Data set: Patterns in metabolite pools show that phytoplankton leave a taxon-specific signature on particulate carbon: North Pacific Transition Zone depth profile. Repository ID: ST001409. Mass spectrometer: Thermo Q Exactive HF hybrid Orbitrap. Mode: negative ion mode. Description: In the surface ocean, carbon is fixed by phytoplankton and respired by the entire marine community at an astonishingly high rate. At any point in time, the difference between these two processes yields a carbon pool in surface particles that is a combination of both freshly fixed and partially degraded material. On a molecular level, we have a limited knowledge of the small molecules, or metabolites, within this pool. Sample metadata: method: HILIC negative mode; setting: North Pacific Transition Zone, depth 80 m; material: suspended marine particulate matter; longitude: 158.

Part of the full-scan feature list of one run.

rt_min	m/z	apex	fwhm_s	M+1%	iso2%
12.95	206.952	9.8e4	13	-	-
12.97	135.944	2.5e5	72	-	-
12.97	103.988	1.3e5	6	-	-
12.97	199.170	9.0e4	10	-	-
13.01	137.940	1.3e5	25	-	-
13.01	103.998	6.4e4	17	-	-
13.03	93.960	3.3e5	51	-	-
13.03	127.896	2.9e5	195	-	-
13.03	350.868	1.3e5	52	-	-
13.06	227.529	1.7e5	32	-	-
13.06	82.029	1.2e5	7	-	-
13.06	184.007	1.1e5	19	-	-
13.06	150.067	1.1e5	7	-	-
13.06	83.993	1.0e5	10	-	-
13.07	311.897	1.1e5	19	-	-
13.09	61.004	1.5e5	8	-	-
13.09	86.024	1.4e5	8	-	-
13.09	96.953	1.2e5	18	-	-
13.09	311.399	9.0e4	18	-	-
13.10	60.967	2.3e5	6	-	-
13.15	191.975	2.8e5	38	-	-
13.15	143.107	2.1e5	59	-	-
13.15	227.525	1.7e5	14	-	-
13.15	104.985	1.1e5	7	-	-
13.16	101.035	1.1e5	82	-	-
13.18	165.019	1.1e5	9	-	-
13.18	85.028	8.5e4	9	-	-
13.19	77.054	3.1e5	7	-	-
13.19	120.037	1.6e5	4	-	-
13.19	129.091	1.3e5	48	-	-
13.19	237.125	1.1e5	5	-	-
13.21	147.029	1.2e5	20	-	-
13.21	102.027	1.2e5	6	-	-
13.22	103.988	1.2e5	31	-	-
13.22	170.913	1.1e5	8	-	-
13.22	171.138	1.0e5	20	-	-
13.22	158.008	9.7e4	9	-	-
13.24	156.000	1.9e5	112	-	-
13.24	61.009	1.5e5	10	-	-
13.25	112.998	9.8e4	11	-	-
13.28	60.974	1.4e5	14	-	-
13.30	136.051	1.9e5	10	-	-
13.30	120.056	1.4e5	8	-	-
13.30	82.040	1.2e5	5	-	-
13.31	168.916	1.1e5	8	-	-
13.33	96.954	1.5e5	5	-	-
13.33	143.071	6.5e4	6	-	-
13.34	176.817	1.1e5	11	-	-
13.34	98.024	1.1e5	32	-	-
13.36	60.957	2.0e5	10	-	-
13.37	129.055	1.5e5	98	-	-
13.39	268.072	1.4e5	9	-	-
13.42	100.970	1.4e5	62	-	-
13.42	80.974	8.2e4	8	-	-
13.42	310.899	7.8e4	7	-	-
13.43	123.055	1.4e5	5	-	-
13.43	168.916	7.2e4	14	-	-
13.45	111.926	1.4e5	6	-	-
13.45	104.985	1.3e5	29	-	-
13.45	159.067	1.2e5	16	-	-
13.45	138.019	9.9e4	5	-	-
13.46	87.044	2.3e5	164	-	-
13.48	61.017	3.7e5	11	-	-
13.48	60.967	3.6e5	5	-	-
13.48	140.965	1.7e5	23	-	-
13.48	171.067	1.5e5	13	-	-
13.48	350.868	1.3e5	13	-	-
13.48	103.998	1.1e5	5	-	-
13.49	91.029	3.6e5	5	-	-
13.49	131.036	2.1e5	6	-	-
13.49	130.040	1.9e5	3	-	-
13.49	133.051	1.1e5	9	-	-
13.51	82.040	1.5e5	15	-	-
13.51	136.979	1.1e5	14	-	-
13.52	61.027	2.9e5	39	-	-
13.52	165.019	8.0e4	16	-	-
13.54	61.003	2.5e5	23	-	-
13.54	60.974	1.4e5	11	-	-
13.54	61.009	1.4e5	14	-	-
13.55	311.898	1.3e5	19	-	-
13.55	88.003	1.0e5	24	-	-
13.58	225.796	1.1e5	17	-	-
13.58	134.960	9.1e4	7	-	-
13.60	227.524	2.0e5	22	-	-
13.60	312.398	1.0e5	6	-	-
13.60	153.948	6.9e4	5	-	-
13.62	60.957	2.1e5	6	-	-
13.62	216.830	1.3e5	37	-	-
13.63	148.051	3.3e5	7	-	-
13.63	157.051	3.0e5	4	-	-
13.63	130.040	2.8e5	6	-	-
13.63	131.036	2.4e5	6	-	-
13.63	118.040	2.2e5	7	-	-
13.63	134.035	2.1e5	10	-	-
13.63	171.067	1.8e5	5	-	-
13.63	122.035	1.7e5	6	-	-
13.63	159.067	1.5e5	6	-	-
13.63	107.024	1.5e5	14	-	-
13.63	147.067	1.3e5	17	-	-
13.63	162.067	9.5e4	5	-	-
13.63	166.928	9.5e4	11	-	-
13.63	121.040	8.7e4	6	-	-
13.63	110.035	8.2e4	10	-	-
13.65	167.057	8.1e4	5	-	-
13.68	82.029	2.2e5	13	-	-
13.68	163.062	1.5e5	10	-	-
13.68	311.399	1.1e5	19	-	-
13.71	61.009	1.6e5	23	-	-
13.71	268.072	1.0e5	11	-	-
13.74	61.027	2.4e5	17	-	-
13.74	60.974	1.7e5	48	-	-
13.75	64.000	1.2e5	5	-	-
13.77	350.868	1.2e5	6	-	-
13.78	115.076	3.4e5	76	-	-
13.78	101.035	1.1e5	37	-	-
13.80	92.024	2.3e5	11	-	-
13.80	135.982	1.5e5	50	-	-
13.80	82.040	1.4e5	18	-	-
13.81	227.528	1.9e5	13	-	-
13.81	61.036	1.9e5	14	-	-
13.81	95.024	1.3e5	44	-	-
13.81	312.398	1.0e5	8	-	-
13.83	171.067	2.3e5	5	-	-
13.83	118.040	2.2e5	10	-	-
13.83	198.078	1.1e5	6	-	-
13.84	61.027	2.8e5	39	-	-
13.84	158.008	1.3e5	58	-	-
13.86	98.024	1.1e5	21	-	-
13.86	115.003	1.0e5	9	-	-
13.86	104.985	1.0e5	23	-	-
13.87	171.138	9.9e4	17	-	-
13.89	145.051	4.0e5	11	-	-
13.89	91.029	3.3e5	4	-	-
13.89	68.013	2.6e5	9	-	-
13.89	131.035	2.6e5	8	-	-
13.89	311.898	1.2e5	10	-	-
13.89	193.973	1.0e5	44	-	-
13.90	60.967	2.9e5	7	-	-
13.90	227.524	1.8e5	4	-	-
13.92	122.951	8.5e4	9	-	-
13.95	101.023	1.7e5	118	-	-
13.96	133.013	2.5e5	11	-	-
13.98	103.003	2.3e5	6	-	-
13.98	61.036	1.7e5	6	-	-
13.99	172.976	7.2e4	13	-	-
14.01	130.040	1.1e5	8	-	-
14.02	268.072	1.1e5	17	-	-
14.05	116.928	1.9e5	27	-	-
14.07	115.039	2.8e5	52	-	-
14.07	157.123	2.5e5	100	-	-
14.07	103.998	1.3e5	31	-	-
14.07	311.399	1.0e5	5	-	-
14.07	85.028	9.5e4	10	-	-
14.08	227.527	1.9e5	16	-	-
14.08	61.010	1.6e5	14	-	-
14.10	134.960	9.7e4	5	-	-
14.11	114.019	8.7e4	14	-	-
14.13	91.029	3.8e5	5	-	-
14.13	92.024	3.0e5	5	-	-
14.13	82.029	2.5e5	14	-	-
14.13	136.051	2.4e5	9	-	-
14.13	82.040	1.8e5	14	-	-
14.13	150.067	1.8e5	5	-	-
14.13	163.062	1.4e5	5	-	-
14.13	100.985	1.3e5	42	-	-
14.14	61.027	2.7e5	23	-	-
14.14	61.004	1.8e5	18	-	-
14.14	103.988	1.2e5	26	-	-
14.14	161.980	1.1e5	7	-	-
14.17	157.015	1.6e5	61	-	-
14.17	96.953	1.5e5	45	-	-
14.17	246.058	1.2e5	14	-	-
14.17	129.091	1.2e5	16	-	-
14.17	171.139	1.1e5	17	-	-
14.17	114.919	9.2e4	9	-	-
14.17	200.986	8.7e4	10	-	-
14.20	226.054	1.0e5	49	-	-
14.20	268.071	9.6e4	13	-	-
14.20	184.007	9.1e4	14	-	-
14.20	136.979	8.0e4	14	-	-
14.23	61.010	1.6e5	16	-	-
14.25	310.898	1.2e5	15	-	-
14.25	350.868	1.2e5	27	-	-
14.25	225.796	1.1e5	16	-	-
14.25	210.938	1.0e5	14	-	-
14.25	172.976	9.6e4	8	-	-
14.25	134.960	8.4e4	8	-	-
14.26	117.040	2.5e5	105	-	-
14.28	68.013	2.6e5	14	-	-
14.28	212.835	2.5e5	17	-	-
14.28	148.051	2.1e5	23	-	-
14.28	120.056	1.9e5	18	-	-
14.28	81.045	1.6e5	11	-	-
14.28	134.035	1.3e5	9	-	-
14.28	107.043	1.1e5	21	-	-
14.29	135.944	2.9e5	36	-	-
14.29	131.035	2.3e5	10	-	-
14.29	130.040	1.5e5	9	-	-
14.29	159.067	1.4e5	8	-	-
14.29	110.035	1.2e5	5	-	-
